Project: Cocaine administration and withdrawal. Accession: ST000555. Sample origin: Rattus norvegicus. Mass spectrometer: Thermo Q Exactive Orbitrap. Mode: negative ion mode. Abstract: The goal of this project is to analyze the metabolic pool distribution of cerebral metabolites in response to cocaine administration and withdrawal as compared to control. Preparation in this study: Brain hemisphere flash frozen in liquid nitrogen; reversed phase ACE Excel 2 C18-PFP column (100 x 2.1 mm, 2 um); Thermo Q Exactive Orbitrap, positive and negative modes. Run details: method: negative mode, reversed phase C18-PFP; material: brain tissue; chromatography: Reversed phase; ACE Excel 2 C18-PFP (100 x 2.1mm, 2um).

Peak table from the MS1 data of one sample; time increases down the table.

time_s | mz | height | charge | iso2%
107 | 458.3 | 8.8e3 | 1 | -
107 | 976.7 | 8.7e3 | 1 | -
107 | 228.1 | 7.0e3 | - | -
107 | 705.1 | 5.9e3 | - | -
107 | 101.0 | 5.7e3 | - | -
107 | 922.0 | 6.4e3 | - | -
107 | 522.2 | 5.7e3 | - | -
108 | 281.1 | 2.9e4 | 1 | -
108 | 428.1 | 6.5e3 | - | -
109 | 153.1 | 1.8e4 | 1 | -
109 | 489.1 | 1.2e4 | - | -
109 | 187.1 | 8.2e3 | - | -
109 | 483.9 | 7.1e3 | - | -
109 | 895.8 | 6.2e3 | - | -
109 | 505.1 | 5.6e3 | - | -
110 | 443.1 | 8.1e3 | 1 | -
110 | 341.1 | 1.6e4 | - | -
110 | 436.2 | 1.0e4 | - | -
110 | 386.2 | 7.5e3 | - | -
110 | 692.2 | 6.7e3 | 1 | -
110 | 355.2 | 6.0e3 | - | -
111 | 270.1 | 1.4e4 | 1 | -
111 | 304.2 | 7.8e3 | - | -
111 | 368.2 | 6.6e3 | - | -
111 | 374.1 | 1.1e4 | - | -
111 | 705.0 | 9.4e3 | 1 | -
112 | 272.0 | 3.1e4 | 1 | -
112 | 381.3 | 6.0e3 | - | -
112 | 303.2 | 5.7e3 | - | -
113 | 356.0 | 1.7e4 | 1 | -
113 | 488.1 | 1.3e4 | 1 | -
113 | 241.1 | 1.3e4 | - | -
113 | 125.0 | 1.1e4 | - | -
113 | 650.2 | 5.6e3 | - | -
113 | 526.3 | 3.1e4 | 1 | 17
113 | 414.2 | 2.0e4 | 1 | -
113 | 332.2 | 1.6e4 | 1 | -
113 | 337.2 | 1.4e4 | 1 | -
113 | 239.1 | 8.7e3 | - | -
113 | 349.2 | 8.2e3 | - | -
113 | 529.3 | 7.7e3 | - | -
113 | 521.2 | 5.8e3 | - | -
113 | 215.1 | 2.7e4 | - | -
113 | 715.3 | 2.3e4 | 1 | 14
113 | 331.1 | 1.7e4 | - | -
113 | 367.3 | 1.6e4 | - | -
113 | 540.4 | 1.5e4 | 1 | -
113 | 231.2 | 1.5e4 | - | -
113 | 596.3 | 1.3e4 | 1 | 26
113 | 385.2 | 1.1e4 | - | -
113 | 551.2 | 1.0e4 | - | -
113 | 154.1 | 1.0e4 | - | -
113 | 580.4 | 7.1e3 | - | -
113 | 309.2 | 6.7e3 | - | -
113 | 735.5 | 6.1e3 | 1 | -
113 | 613.2 | 5.9e3 | - | -
113 | 542.4 | 5.8e3 | - | -
113 | 894.3 | 5.6e3 | - | -
113 | 617.4 | 5.5e3 | - | -
114 | 187.1 | 3.3e4 | 1 | -
114 | 249.1 | 3.2e4 | 1 | -
114 | 308.2 | 1.8e4 | - | -
114 | 358.2 | 1.4e4 | - | -
114 | 315.2 | 1.4e4 | - | -
114 | 170.2 | 1.3e4 | - | -
114 | 344.2 | 1.3e4 | - | -
114 | 592.1 | 1.2e4 | - | -
114 | 359.3 | 9.2e3 | - | -
114 | 491.1 | 9.2e3 | 1 | -
114 | 316.2 | 7.8e3 | - | -
114 | 560.3 | 7.4e3 | - | -
114 | 719.2 | 6.9e3 | - | -
114 | 318.2 | 6.6e3 | - | -
114 | 259.1 | 5.7e3 | - | -
114 | 256.2 | 5.5e3 | - | -
114 | 945.1 | 5.4e3 | - | -
114 | 405.3 | 5.4e3 | - | -
114 | 272.0 | 1.6e4 | - | -
114 | 240.2 | 1.6e4 | - | -
114 | 746.0 | 1.1e4 | - | -
114 | 360.2 | 9.0e3 | - | -
114 | 379.2 | 8.6e3 | - | -
114 | 506.2 | 7.5e3 | 1 | -
114 | 363.2 | 5.8e3 | - | -
115 | 549.2 | 3.5e4 | 1 | -
115 | 858.6 | 1.6e4 | 1 | -
115 | 940.7 | 1.4e4 | - | -
115 | 298.2 | 9.1e3 | - | -
115 | 413.1 | 7.5e3 | - | -
115 | 409.2 | 6.1e3 | - | -
115 | 556.2 | 5.5e3 | - | -
115 | 941.1 | 1.5e4 | - | -
115 | 328.9 | 1.5e4 | 1 | -
115 | 683.2 | 1.5e4 | 1 | 18
115 | 940.1 | 1.3e4 | - | -
115 | 351.3 | 9.8e3 | - | -
115 | 516.3 | 9.7e3 | - | -
115 | 375.3 | 8.9e3 | 1 | -
115 | 147.0 | 8.8e3 | - | -
115 | 535.2 | 7.9e3 | - | -
115 | 300.2 | 7.5e3 | - | -
115 | 572.2 | 6.8e3 | - | -
115 | 314.2 | 6.4e3 | - | -
115 | 325.2 | 5.8e3 | - | -
115 | 487.1 | 5.5e3 | - | -
116 | 293.2 | 2.3e4 | 1 | -
116 | 322.2 | 1.1e4 | - | -
116 | 356.2 | 9.3e3 | - | -
116 | 536.1 | 7.0e3 | - | -
116 | 335.2 | 6.9e3 | - | -
116 | 563.1 | 6.0e3 | - | -
116 | 355.2 | 9.3e3 | - | -
116 | 194.1 | 8.3e3 | - | -
117 | 459.2 | 8.8e3 | - | -
117 | 434.1 | 2.5e4 | 1 | -
117 | 387.0 | 2.5e4 | 1 | -
117 | 675.3 | 9.0e3 | 1 | -
118 | 445.0 | 3.1e4 | 1 | -
118 | 467.3 | 9.1e3 | 1 | -
118 | 134.0 | 2.7e4 | - | -
118 | 533.2 | 9.2e3 | - | -
118 | 555.2 | 6.6e3 | - | -
118 | 653.2 | 6.0e3 | - | -
118 | 802.3 | 5.9e3 | - | -
119 | 361.1 | 2.0e4 | 1 | -
119 | 488.4 | 8.7e3 | - | -
119 | 300.2 | 7.6e3 | - | -
119 | 534.2 | 6.3e3 | - | -
119 | 267.1 | 1.5e4 | 1 | -
119 | 283.2 | 7.4e3 | - | -
119 | 842.3 | 6.8e3 | - | -
119 | 194.1 | 3.2e4 | 1 | -
119 | 477.2 | 1.4e4 | 1 | -
119 | 528.1 | 6.5e3 | 1 | -
119 | 874.3 | 6.1e3 | - | -
119 | 717.1 | 5.5e3 | 1 | -
120 | 592.1 | 8.6e3 | 1 | -
120 | 702.2 | 6.8e3 | - | -
120 | 475.1 | 1.3e4 | - | -
120 | 725.2 | 1.2e4 | 1 | -
120 | 319.1 | 1.1e4 | - | -
121 | 590.3 | 1.6e4 | 1 | -
121 | 637.2 | 9.6e3 | - | -
121 | 961.3 | 7.9e3 | 1 | -
121 | 178.1 | 7.9e3 | - | -
121 | 439.3 | 5.9e3 | - | -
122 | 416.1 | 3.1e4 | 1 | -
122 | 175.1 | 2.5e4 | - | -
122 | 174.1 | 2.2e4 | - | -
122 | 312.1 | 6.2e3 | - | -
122 | 383.2 | 5.8e3 | - | -
122 | 406.2 | 1.1e4 | 1 | -
122 | 311.1 | 1.0e4 | - | -
122 | 179.1 | 9.9e3 | 1 | -
122 | 437.8 | 8.3e3 | - | -
122 | 471.1 | 5.7e3 | 1 | -
122 | 135.0 | 5.6e3 | - | -
122 | 810.1 | 5.4e3 | 1 | -
123 | 754.1 | 2.8e4 | 1 | 12
123 | 493.9 | 1.6e4 | 1 | -
123 | 799.2 | 8.1e3 | 1 | -
123 | 850.0 | 6.4e3 | - | -
123 | 622.2 | 5.8e3 | 1 | -
123 | 540.3 | 2.2e4 | 1 | 14
123 | 411.2 | 1.7e4 | - | -
123 | 930.1 | 1.6e4 | 1 | -
123 | 616.1 | 7.3e3 | - | -
123 | 556.3 | 7.3e3 | - | -
124 | 182.1 | 1.4e4 | - | -
124 | 502.1 | 2.0e4 | 1 | -
124 | 549.2 | 1.4e4 | 1 | -
124 | 261.1 | 1.0e4 | - | -
124 | 373.1 | 7.2e3 | - | -
124 | 129.0 | 6.4e3 | - | -
124 | 315.1 | 5.4e3 | - | -
125 | 395.2 | 1.9e4 | 1 | -
125 | 309.1 | 8.8e3 | - | -
125 | 310.2 | 6.0e3 | - | -
125 | 348.1 | 8.0e3 | - | -
125 | 221.2 | 7.4e3 | - | -
125 | 434.2 | 6.5e3 | 1 | -
125 | 220.2 | 6.1e3 | - | -
125 | 480.3 | 5.6e3 | - | -
125 | 676.5 | 5.4e3 | - | -
125 | 652.9 | 2.6e4 | 1 | -
125 | 236.1 | 1.2e4 | 1 | -
125 | 537.2 | 1.1e4 | 1 | -
125 | 863.9 | 1.0e4 | 1 | -
125 | 677.2 | 9.3e3 | 1 | -
125 | 314.1 | 8.1e3 | - | -
125 | 475.2 | 7.9e3 | - | -
125 | 164.1 | 5.9e3 | - | -
126 | 689.7 | 1.7e4 | - | -
126 | 376.8 | 1.3e4 | - | -
126 | 181.1 | 1.1e4 | - | -
126 | 792.4 | 8.2e3 | - | -
126 | 260.1 | 2.9e4 | - | -
126 | 212.0 | 1.0e4 | - | -
126 | 587.0 | 8.6e3 | - | -
127 | 576.2 | 1.7e4 | 1 | -
